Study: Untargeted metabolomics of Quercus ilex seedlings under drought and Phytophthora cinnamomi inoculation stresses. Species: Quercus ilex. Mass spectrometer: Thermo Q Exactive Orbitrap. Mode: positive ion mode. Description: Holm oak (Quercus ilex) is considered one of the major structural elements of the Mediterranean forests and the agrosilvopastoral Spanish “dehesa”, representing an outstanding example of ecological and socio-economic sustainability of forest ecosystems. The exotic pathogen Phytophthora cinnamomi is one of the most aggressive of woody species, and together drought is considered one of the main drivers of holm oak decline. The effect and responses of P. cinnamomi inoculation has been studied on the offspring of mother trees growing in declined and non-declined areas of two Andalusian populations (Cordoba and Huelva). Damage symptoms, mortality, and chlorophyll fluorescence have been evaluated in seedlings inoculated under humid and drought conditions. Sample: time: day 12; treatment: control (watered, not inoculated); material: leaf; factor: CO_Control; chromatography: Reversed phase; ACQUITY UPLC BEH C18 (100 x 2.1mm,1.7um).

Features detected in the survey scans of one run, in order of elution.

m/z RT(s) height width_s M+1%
431.1882 347 3.3e6 3 20
129.0543 347 2.8e6 64 -
279.1199 347 1.8e6 3 -
447.2218 347 9.9e6 3 22
465.2324 347 9.0e6 4 25
621.2721 347 4.5e6 3 34
252.0932 347 3.2e6 4 26
137.0595 347 2.6e6 4 -
599.2899 347 2.2e6 3 33
426.2325 347 2.1e6 3 20
389.1590 347 2.0e6 3 23
353.1568 347 5.3e6 7 -
627.2403 347 4.2e6 4 33
272.2216 347 3.8e6 3 15
429.2110 347 2.6e6 3 25
475.3022 347 2.3e6 2 29
401.1587 347 2.3e6 3 22
533.2198 347 2.1e6 3 27
419.1694 347 1.8e6 3 20
561.1570 348 3.3e6 3 27
429.1726 348 5.5e6 3 19
350.2168 348 2.3e6 4 19
355.1722 349 1.1e7 4 20
137.1323 349 9.0e6 3 11
471.2192 349 1.4e6 4 19
155.1428 349 4.7e6 3 12
81.0697 349 1.8e6 3 -
517.2248 350 5.2e6 3 25
401.2868 350 4.8e6 3 21
379.3048 350 1.7e6 3 19
449.1775 350 4.9e6 3 22
389.1799 350 2.7e6 6 19
245.0855 350 2.0e6 3 24
371.1691 350 1.5e6 7 -
415.1956 351 5.5e6 5 23
579.2193 351 4.5e6 3 34
437.1225 351 2.9e6 3 25
542.2798 351 2.4e6 3 27
263.1250 351 1.8e6 2 -
497.1621 351 1.0e7 2 24
442.1912 351 8.3e6 3 17
145.0857 351 6.1e6 3 6
335.1331 351 5.6e6 3 16
468.2432 351 4.6e6 3 21
525.2533 351 4.6e6 4 27
593.1644 351 3.2e6 3 34
191.0911 351 2.6e6 3 -
241.1430 351 2.3e6 3 -
409.1827 351 1.1e7 2 21
249.1117 351 7.2e6 3 17
349.1488 351 3.1e6 3 16
434.2742 351 2.8e6 2 23
147.1166 351 2.8e6 3 -
432.1645 351 2.4e6 2 30
282.1038 351 1.7e6 4 -
133.1009 352 7.0e6 3 11
406.2429 352 6.5e6 3 23
163.1325 352 5.6e6 3 9
210.1566 352 5.4e6 3 -
173.1322 352 5.2e6 3 14
481.1672 352 3.3e6 3 27
471.1830 352 2.2e6 2 23
413.1778 352 2.1e6 3 18
238.1409 352 1.8e6 3 -
207.1377 352 7.4e6 4 16
389.2163 352 2.3e6 3 23
493.1671 352 1.9e6 2 -
231.1951 352 1.5e6 3 -
216.1591 352 5.7e6 3 10
397.1851 352 2.8e6 6 -
114.0911 352 2.4e6 3 -
587.3093 352 1.9e6 3 22
171.1376 352 1.5e6 3 -
304.1168 353 5.0e6 3 27
209.1142 353 2.1e6 4 -
153.1271 353 7.9e6 4 10
302.6904 353 4.5e6 3 31
294.7083 353 1.8e6 2 35
631.1283 353 7.5e6 3 34
109.1010 353 4.2e6 5 10
611.4845 353 3.8e6 3 36
586.3059 354 6.3e6 3 -
435.2220 354 3.9e6 3 22
583.4533 354 3.1e6 3 37
539.2689 354 4.5e6 3 27
233.1168 354 2.5e6 3 16
163.1114 354 2.3e6 3 -
283.1535 354 2.0e6 3 15
453.1725 354 1.6e6 3 23
561.2509 355 1.4e7 3 27
219.1012 355 3.1e6 4 16
462.1750 355 2.2e6 3 26
461.8559 355 1.8e6 3 63
413.2141 355 1.8e6 3 22
211.1688 355 7.8e6 5 15
231.1350 355 3.6e6 3 13
496.1592 356 5.9e6 3 31
350.2167 356 4.9e6 4 20
459.1253 356 4.2e6 3 26
489.2302 356 3.0e6 8 26
523.1776 356 2.0e6 3 27
149.0958 356 1.0e7 3 12
627.2400 356 2.9e6 3 35
107.0487 356 1.9e6 3 -
503.2088 356 1.3e7 3 21
321.1302 356 1.2e7 3 17
299.1484 356 4.8e6 3 17
485.1984 356 3.4e6 7 25
135.0801 356 2.9e6 4 -
165.0754 356 2.5e6 4 -
543.1486 357 2.9e6 3 28
427.1931 357 2.4e6 3 19
421.1461 357 2.4e6 5 -
379.3047 357 2.3e6 3 29
481.2269 357 2.1e6 4 22
408.1644 357 1.1e7 3 21
531.2400 357 3.8e6 3 26
131.0489 357 3.6e6 5 -
293.1014 357 3.5e6 3 18
405.1284 357 2.9e6 3 21
446.2008 357 1.6e6 3 -
401.2866 357 5.7e6 4 20
95.0853 357 3.7e6 3 -
429.1741 357 3.3e6 5 22
395.2035 357 2.8e6 3 24
427.1566 357 2.2e6 3 -
93.0696 357 1.8e6 3 -
425.2008 357 1.5e6 3 -
333.1901 357 1.5e6 4 -
107.0853 358 8.9e6 3 10
399.2709 358 6.2e6 3 23
459.1885 358 3.0e6 3 24
475.1777 358 1.9e6 5 -
508.2142 358 1.7e6 4 -
392.2635 358 1.2e7 3 21
347.1483 358 4.9e6 3 20
595.2137 358 4.7e6 3 38
345.1326 358 4.4e6 3 21
375.1431 358 4.2e6 3 21
137.1322 358 2.8e6 3 -
420.2948 358 1.5e6 3 -
137.0958 358 8.8e6 3 10
121.1009 358 7.9e6 4 -
175.1478 358 3.3e6 7 15
147.0437 358 3.3e6 4 12
149.1322 358 2.9e6 3 -
377.1588 358 1.9e6 3 21
309.0963 358 1.4e6 3 -
416.2633 359 3.8e6 3 23
247.1299 359 2.2e6 3 -
561.1938 359 1.7e6 3 30
337.2091 359 1.9e6 3 -
163.0750 359 5.4e6 4 11
476.2116 359 4.1e6 3 -
345.1690 359 4.0e6 4 -
452.2481 359 2.8e6 5 25
403.1567 359 2.2e6 3 -
213.1845 359 2.1e6 4 -
385.1637 359 1.9e6 3 32
147.1165 359 1.6e6 3 -
181.0856 359 1.5e6 3 -
227.1637 359 1.1e7 3 15
249.1457 359 6.9e6 4 16
459.2010 359 4.0e6 3 34
343.1534 359 3.6e6 3 23
221.1168 359 3.6e6 3 15
441.1901 359 2.9e6 3 26
168.1016 359 1.8e6 3 -
313.1429 359 1.7e6 3 -
509.2210 359 1.6e6 3 -
335.1330 359 1.5e6 4 -
473.1621 360 3.4e6 3 18
591.1738 360 1.6e6 3 -
511.1777 360 1.4e7 3 24
413.1775 360 9.8e6 3 22
171.1488 360 4.7e6 3 11
195.1015 360 1.6e6 3 -
287.0544 360 5.3e6 3 17
471.0889 361 5.5e6 3 23
211.0961 361 3.2e6 4 14
545.2558 361 2.8e6 4 26
137.0594 361 2.2e6 6 -
373.1832 361 2.2e6 4 23
495.2427 361 5.4e6 3 23
327.1585 361 4.0e6 3 21
340.2589 361 3.4e6 3 42
167.0699 361 1.8e6 6 -
547.2351 362 5.7e6 4 26
512.2690 362 3.2e6 3 23
427.1568 362 3.1e6 3 21
416.7970 362 9.6e6 3 46
810.6051 362 2.6e6 3 50
359.2785 362 2.2e6 3 27
196.0026 362 5.4e6 303 -
134.9962 362 5.1e6 99 -
585.1228 362 1.5e6 3 32
371.1682 362 1.4e6 7 -
417.2112 363 3.1e6 3 23
433.2061 363 2.9e6 7 23
415.1954 363 2.5e6 6 24
397.1848 363 2.0e6 6 20
211.1689 363 9.8e6 4 14
539.2689 363 1.0e7 3 27
556.2955 363 6.0e6 3 27
289.1116 363 3.3e6 3 29
341.1378 364 4.4e6 3 22
406.2428 364 2.2e6 4 24
225.1481 364 1.0e7 3 13
427.1931 364 2.6e6 9 21
179.1427 364 2.9e6 4 14
361.1640 364 2.7e6 3 26
479.1176 365 7.9e6 3 26
501.0995 365 3.2e6 3 23
489.2300 365 3.1e6 4 23
509.1282 365 2.9e6 3 25
317.0649 365 1.8e6 3 18
501.2297 366 8.6e6 4 24
313.1318 366 1.8e6 3 -
531.2403 366 3.1e6 6 24
441.2088 366 2.2e6 3 22
389.1798 366 1.9e6 4 20
417.2816 366 1.8e6 6 -
511.1777 366 1.6e6 4 26
487.1934 366 1.6e6 3 30
518.2280 366 3.2e6 3 -
587.2299 366 2.5e6 3 25
512.2692 366 1.7e6 3 26
137.1322 366 6.1e6 3 11
193.1196 367 1.4e7 3 11
95.0853 367 3.6e6 5 -
379.3047 367 2.7e6 3 22
343.1726 367 2.3e6 3 18
579.2199 367 2.2e6 3 37
170.1535 367 1.8e6 3 -
93.0696 367 1.7e6 5 -
401.2866 367 9.5e6 3 21
397.2193 367 3.8e6 3 23
225.1844 367 3.3e6 3 13
461.1985 367 2.0e6 3 21
390.2478 367 6.4e6 3 21
457.1743 367 2.2e6 3 24
393.1875 368 1.3e7 3 21
575.2663 368 4.3e6 3 26
191.1037 368 3.5e6 4 -
581.2352 368 3.3e6 3 29
355.2107 368 2.4e6 3 22
371.1482 368 2.0e6 3 24
469.1848 368 1.7e6 3 28
137.0958 368 5.6e6 4 10
371.2057 368 5.5e6 3 21
429.2089 368 1.8e6 4 23
169.1219 369 1.2e7 3 10
373.1825 369 2.0e6 5 17
237.1481 369 2.0e6 3 -
175.1478 369 1.3e7 6 15
149.1322 369 4.4e6 4 14
119.0853 369 3.6e6 7 12
459.2195 369 3.5e6 5 25
345.1690 369 1.5e6 3 -
81.0696 369 2.3e6 3 -
269.0691 370 1.2e7 3 11
125.0594 370 8.0e6 3 10
595.2348 370 6.1e6 5 27
105.0696 370 5.3e6 3 9
413.2137 370 4.3e6 4 22
185.1169 370 3.8e6 3 12
313.1317 370 2.8e6 3 16
369.2264 370 2.2e6 2 -
229.0805 370 1.9e6 3 -
345.1537 370 1.7e6 5 -
407.1733 370 1.4e6 3 -
367.1605 370 3.7e6 3 17
202.1434 370 3.1e6 3 -
505.2244 370 3.0e6 3 25
230.1746 370 2.2e6 3 -
109.0645 370 2.0e6 5 -
535.1775 370 1.8e6 3 20
531.2192 370 1.6e6 2 29
657.2503 370 2.3e6 4 42
317.0286 370 1.7e6 3 -
527.2455 371 1.9e6 3 33
525.1569 371 1.6e6 3 -
401.1567 371 1.4e6 3 -
339.1408 371 2.3e6 3 18
265.1405 372 1.0e7 3 15
545.2557 372 8.1e6 4 28
209.0804 372 6.0e6 5 11
447.1828 372 2.4e6 3 22
485.1984 372 1.6e6 4 -
107.0853 372 1.0e7 8 9
561.2508 372 8.3e6 3 27
181.0855 372 5.8e6 3 9
329.1589 372 4.3e6 9 16
213.1117 372 3.8e6 3 11
560.2691 372 3.8e6 3 27
195.1013 372 3.4e6 3 12
260.1851 372 3.4e6 3 14
345.0598 372 3.3e6 3 17
389.1587 372 3.0e6 3 23
135.0801 372 2.9e6 3 -
539.2686 372 2.5e6 3 24
563.3390 372 2.4e6 3 28
579.2012 372 1.8e6 3 25
541.3571 372 1.5e6 3 -
225.1480 372 1.0e7 3 13
177.1634 372 9.1e6 3 14
213.1844 372 8.4e6 3 14
397.2189 372 8.3e6 3 21
473.1984 372 6.8e6 3 24
195.1740 372 4.9e6 3 13
216.1226 372 4.3e6 3 -
375.2370 372 2.8e6 3 21
291.0984 372 1.7e6 3 31
288.2164 372 1.6e6 3 -
227.1273 372 3.0e6 3 14
515.2453 372 1.9e6 3 27
517.2245 373 5.2e6 5 25
463.3244 373 6.6e6 3 23
399.2709 373 4.6e6 4 24
411.1982 373 4.2e6 4 22
441.3426 373 3.7e6 3 28
211.0944 373 2.7e6 5 -
699.2822 373 2.1e6 3 41
153.0907 373 1.4e6 6 -
209.1532 374 1.0e7 4 15
471.2190 374 4.6e6 6 23
165.0907 374 4.2e6 3 10
461.1982 374 2.6e6 4 21
249.1456 374 6.9e6 4 15
227.1637 374 6.9e6 3 13
247.1299 374 3.5e6 3 15
109.1009 374 6.7e6 4 9
395.2032 375 1.4e7 3 21
207.1376 375 9.2e6 3 14
505.2034 375 2.4e6 3 28
189.1269 375 1.5e6 4 -
462.3478 375 9.5e6 3 58
473.3387 375 6.8e6 2 55
165.1270 375 6.6e6 3 13
465.2321 375 4.4e6 3 24
171.1375 375 4.3e6 4 11
477.2109 375 2.7e6 3 29
404.2270 375 2.5e6 3 20
378.2479 375 2.3e6 3 24
727.3862 375 1.5e6 2 35
333.1901 375 7.3e6 3 18
378.2355 375 6.3e6 2 19
396.8006 375 5.8e6 3 46
575.2662 375 5.7e6 3 29
507.2216 375 2.0e6 4 31
503.2453 375 1.9e6 3 22
407.7916 375 1.8e6 3 48
495.2423 375 1.7e6 3 27
252.0931 375 1.5e6 3 -
350.2166 376 5.0e6 3 16
356.2535 376 3.8e6 3 19
415.2293 376 2.3e6 2 21
475.2140 376 1.9e6 3 26
315.1797 376 1.5e6 3 -
223.1324 376 5.3e6 3 16
553.2840 376 2.0e6 3 42
571.2350 376 1.5e6 5 32
421.1461 376 1.4e6 4 -
147.0437 376 4.7e6 4 10
309.0964 376 2.6e6 3 20
93.0696 376 1.8e6 6 -
269.0691 377 2.5e6 3 -
75.4988 377 2.2e6 1 -
179.0698 377 2.6e6 8 -
255.0898 377 2.1e6 3 -
371.1477 377 1.6e6 9 -
181.1219 377 1.2e7 4 13
123.1165 377 1.1e7 3 10
139.1114 377 3.7e6 4 10
382.7277 377 3.2e6 3 41
78.0541 377 1.9e6 4 -
75.5002 378 7.9e6 2 -
696.5369 378 7.1e6 3 45
366.7141 378 4.4e6 3 75
368.2185 378 4.2e6 3 43
122.1042 378 2.3e6 3 -
75.6110 378 2.1e6 1 -
114.0912 378 2.1e6 3 -
362.2405 378 1.1e7 3 40
188.1641 378 6.3e6 3 -
77.9426 378 6.1e6 4 -
75.4990 378 6.1e6 3 -
77.9413 378 5.3e6 4 -
724.5681 378 4.5e6 4 46
698.4841 378 3.2e6 2 90
331.2537 378 2.5e6 2 37
194.1229 378 2.5e6 4 -
85.0635 378 2.4e6 3 -
78.0527 378 1.8e6 4 -
337.3084 378 1.7e6 2 -
717.4659 378 2.0e6 3 49
369.2161 378 1.7e6 3 58
211.1688 379 1.1e7 7 17
211.1298 379 3.3e6 3 13
75.6103 379 1.7e6 2 -
